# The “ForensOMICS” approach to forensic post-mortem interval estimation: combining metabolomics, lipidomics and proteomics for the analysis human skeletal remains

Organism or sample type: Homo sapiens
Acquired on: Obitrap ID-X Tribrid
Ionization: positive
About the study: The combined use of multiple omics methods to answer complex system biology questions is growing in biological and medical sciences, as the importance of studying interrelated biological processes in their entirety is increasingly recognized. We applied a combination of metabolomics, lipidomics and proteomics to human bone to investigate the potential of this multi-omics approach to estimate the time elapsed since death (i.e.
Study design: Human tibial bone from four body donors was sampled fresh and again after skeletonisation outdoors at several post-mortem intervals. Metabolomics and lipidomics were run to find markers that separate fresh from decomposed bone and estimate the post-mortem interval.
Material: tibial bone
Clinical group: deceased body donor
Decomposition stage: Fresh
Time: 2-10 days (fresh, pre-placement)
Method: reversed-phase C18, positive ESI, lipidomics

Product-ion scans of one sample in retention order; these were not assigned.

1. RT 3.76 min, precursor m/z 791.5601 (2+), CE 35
173.4621 13
184.0726 12
793.5456 100

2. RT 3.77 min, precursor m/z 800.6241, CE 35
86.0962 5
89.0595 2
95.0852 4
109.1009 3
124.9996 5
133.0857 3
184.0731 100
313.2747 4
369.2288 4
409.2578 3
453.3587 6
467.3737 2
491.3366 2
623.4506 2
782.5704 25

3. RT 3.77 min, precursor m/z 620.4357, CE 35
89.0596 4
121.0644 3
133.0856 2
154.0163 2
165.0909 2
227.2003 2
233.1898 3
258.2262 2
277.2160 4
303.0598 2
427.3582 2
483.6688 2
509.0663 2
509.4892 2
603.4079 3
620.4434 100

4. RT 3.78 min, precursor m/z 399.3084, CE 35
85.9637 1
129.0544 1
217.9568 1
240.2392 1
273.2174 1
296.2930 1
348.1920 1
399.3080 100

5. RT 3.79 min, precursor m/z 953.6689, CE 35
105.9322 1
105.9622 1
105.9657 2
109.1010 1
116.9620 1
121.8753 1
146.9539 1
172.1147 1
176.8694 1
247.9733 1
529.8661 2
588.4697 2
606.4828 1
653.7736 2
801.8236 2
935.6617 2
953.6720 100

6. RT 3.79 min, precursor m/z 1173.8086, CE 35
115.0870 1
142.9439 2
154.9385 2
174.0242 2
177.7868 2
240.2630 2
539.1145 3
844.9379 3
882.5865 3
955.0794 3
1173.8029 100

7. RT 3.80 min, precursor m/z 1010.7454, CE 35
107.0852 66
107.9947 42
109.0645 44
109.1010 96
121.1006 62
123.1078 53
133.0858 74
277.2160 100
400.4308 79
491.3755 72

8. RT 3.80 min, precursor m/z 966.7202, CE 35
105.0697 46
109.1011 100
129.9093 45
133.0856 50
136.8960 44
226.1755 60
275.2003 80
291.1948 68
293.2099 84
303.8152 54
305.6703 62
350.1695 67
374.1810 61
392.0359 59
467.3733 92
532.1791 60
587.4659 88
603.4603 83
884.5405 75

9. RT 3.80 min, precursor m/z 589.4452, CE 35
95.0853 50
223.0943 44
275.1088 40
335.2198 100
468.4738 46
471.5083 40
522.0895 41
531.3859 89
549.1628 46

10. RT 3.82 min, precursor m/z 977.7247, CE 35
109.1009 1
353.2299 5
647.4851 14
721.4852 11
977.7238 100

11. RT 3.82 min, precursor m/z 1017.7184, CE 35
113.0825 2
125.1172 2
142.0826 2
218.8457 2
367.2106 4
390.4274 2
408.1753 2
502.4550 3
505.9565 2
604.8112 3
635.6268 3
673.5023 10
687.4835 6
694.6710 3
721.4401 3
735.4674 4
896.9785 3
929.6258 3
978.8583 3
1017.7213 100

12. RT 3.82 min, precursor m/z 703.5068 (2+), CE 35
173.4617 5
395.2768 4
451.3034 2
533.3816 3
705.5251 100

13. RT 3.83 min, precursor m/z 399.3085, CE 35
130.9412 1
149.1861 1
157.1284 1
191.8242 1
311.6940 1
318.8452 1
399.3080 100

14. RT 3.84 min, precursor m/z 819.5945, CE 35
91.0643 1
91.0681 2
109.1009 1
124.9996 1
184.0732 10
185.0765 1
353.2308 4
467.3738 1
489.3562 2
563.3573 7
647.4882 7
801.5796 1
819.5977 100

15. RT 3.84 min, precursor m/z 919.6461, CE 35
95.0854 2
147.1164 3
161.9057 3
230.7548 4
442.7081 3
462.5652 3
600.4250 3
629.4690 4
675.5196 4
678.4551 3
831.5562 4
859.5997 4
901.6329 6
919.6484 100

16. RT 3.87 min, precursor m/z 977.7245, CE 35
109.1010 1
353.2302 5
647.4853 12
721.4854 9
977.7238 100

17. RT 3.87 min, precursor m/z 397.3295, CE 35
70.9533 3
91.8733 3
322.6802 4
397.3294 100

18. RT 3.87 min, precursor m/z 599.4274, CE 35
89.0596 4
133.0857 3
151.8317 2
152.8654 2
176.7850 2
240.7879 2
317.2077 5
599.4286 100

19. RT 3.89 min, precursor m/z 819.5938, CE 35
91.0646 1
91.0682 1
109.1010 1
184.0733 5
185.0775 1
353.2308 5
489.3565 2
563.3564 9
563.4020 1
631.4883 1
645.4709 1
647.4875 8
647.5408 1
801.5822 1
819.5965 100

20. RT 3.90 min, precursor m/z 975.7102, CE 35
126.9610 1
148.1055 1
293.2120 1
351.2144 2
353.2299 2
383.0500 1
434.6737 1
435.6829 1
545.2574 1
592.4812 1
628.4620 1
645.4710 7
647.4862 7
677.7486 1
719.4709 7
875.6229 1
957.7141 1
975.7100 100

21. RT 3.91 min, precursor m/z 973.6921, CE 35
109.1013 2
115.0553 2
120.1112 2
226.0012 2
293.7308 3
383.2446 5
405.8729 3
467.3725 8
468.3787 8
505.3531 4
638.4722 3
643.4561 4
717.4572 4
885.6017 5
973.6953 100

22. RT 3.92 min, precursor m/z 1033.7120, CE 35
102.8941 5
105.9256 4
172.1317 6
200.8440 6
204.9772 6
265.8273 7
329.8096 8
582.9857 9
589.2028 8
768.8088 8
845.9650 9
966.9379 8
1033.7117 100

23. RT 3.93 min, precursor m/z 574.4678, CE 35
84.0239 88
100.0727 90
248.1956 90
316.8481 100
510.2377 94

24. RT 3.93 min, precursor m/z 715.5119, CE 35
105.9923 4
151.1474 4
168.1454 5
433.2855 4
525.1520 5
633.0855 5
647.4893 6
715.5157 100

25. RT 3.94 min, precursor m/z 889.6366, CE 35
139.8170 4
148.0843 5
206.1539 7
208.9068 6
212.7689 6
219.9022 6
232.2426 6
260.7668 7
372.0403 8
479.1820 7
607.3845 8
690.9543 7
707.0881 8
889.6284 100

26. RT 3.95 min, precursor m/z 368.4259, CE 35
71.0853 1
81.0697 1
90.9763 1
95.0854 1
109.1008 1
145.1008 1
159.1165 1
368.4257 100

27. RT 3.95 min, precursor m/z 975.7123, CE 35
105.9427 1
105.9476 1
109.9942 1
138.0988 2
152.0717 2
168.0335 2
195.8713 2
308.7935 2
351.2143 4
406.2201 3
415.6715 2
510.6094 2
636.9109 2
638.3944 2
645.4696 7
647.4847 4
719.4700 8
791.1671 2
795.2685 2
975.7087 100

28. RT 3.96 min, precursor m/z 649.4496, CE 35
86.9946 4
107.0843 3
281.1537 4
337.2352 5
464.3076 4
631.4888 6
649.4484 100

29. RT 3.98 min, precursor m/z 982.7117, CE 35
98.9038 10
107.0853 12
109.0155 12
109.1009 15
117.1334 11
124.9018 13
127.8383 12
135.1169 12
143.1280 11
154.0706 12
204.9452 16
263.7549 18
589.4819 18
601.8279 20
604.6995 20
703.6259 16
761.9003 17
884.6953 17
982.6992 100

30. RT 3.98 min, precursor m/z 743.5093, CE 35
105.9201 8
105.9243 8
156.1991 10
171.1127 11
176.9973 11
302.1442 13
374.6675 13
380.3398 13
402.1748 12
507.6808 14
711.3027 12
743.5072 100

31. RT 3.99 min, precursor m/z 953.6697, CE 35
109.1010 4
114.1121 5
135.1165 5
167.0219 5
195.1638 5
207.8569 5
277.2170 6
284.0353 6
326.9283 7
486.7849 7
814.9956 7
953.6715 100

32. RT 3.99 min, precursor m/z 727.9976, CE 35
89.0600 100
133.0864 59
200.7636 42
334.1243 44
638.1358 45

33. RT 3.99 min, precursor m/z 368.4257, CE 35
71.0853 1
368.4257 100

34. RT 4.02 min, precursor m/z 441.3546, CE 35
73.0281 10
73.9971 8
74.0392 8
79.9217 8
89.0596 17
133.0854 9
136.8323 11
137.1259 8
253.7899 9
263.0056 8
286.1416 10
376.8445 8
392.9857 10
441.3555 100

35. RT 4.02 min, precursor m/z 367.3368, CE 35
66.0470 51
69.0698 44
75.9824 57
81.0695 67
141.8248 45
240.9402 56
294.8780 48
301.2697 53
301.7113 48
342.8586 60
367.3358 100

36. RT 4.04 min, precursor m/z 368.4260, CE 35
71.0853 1
173.4610 4
368.4255 100

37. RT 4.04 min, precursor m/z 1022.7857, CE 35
103.0594 63
103.0635 67
103.9997 50
105.8539 57
121.1011 76
136.1167 68
145.1530 86
151.0395 76
275.9337 91
331.8149 90
400.9050 91
439.9654 94
445.7094 100
504.3380 94

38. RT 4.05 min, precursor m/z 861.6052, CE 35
94.1045 5
103.9508 4
111.8638 6
113.9678 5
133.0856 13
133.8856 8
148.1168 7
148.8658 7
171.1919 9
184.0728 9
215.8369 8
242.0785 9
290.9056 9
365.8033 9
387.8568 9
443.3445 9
500.6732 10
533.1628 8
809.1484 10
844.6398 13
861.6014 100

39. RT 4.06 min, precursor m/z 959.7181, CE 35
108.9858 5
121.0682 6
122.0153 5
144.1683 5
185.1654 8
228.1166 7
282.0933 7
284.8750 7
353.2288 9
506.9419 9
601.6888 9
955.2883 8
959.7084 100

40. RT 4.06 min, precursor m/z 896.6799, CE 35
95.0853 60
96.9739 35
102.0661 43
112.8889 40
136.8660 59
161.0606 67
227.1272 100
464.9160 89
510.9939 76
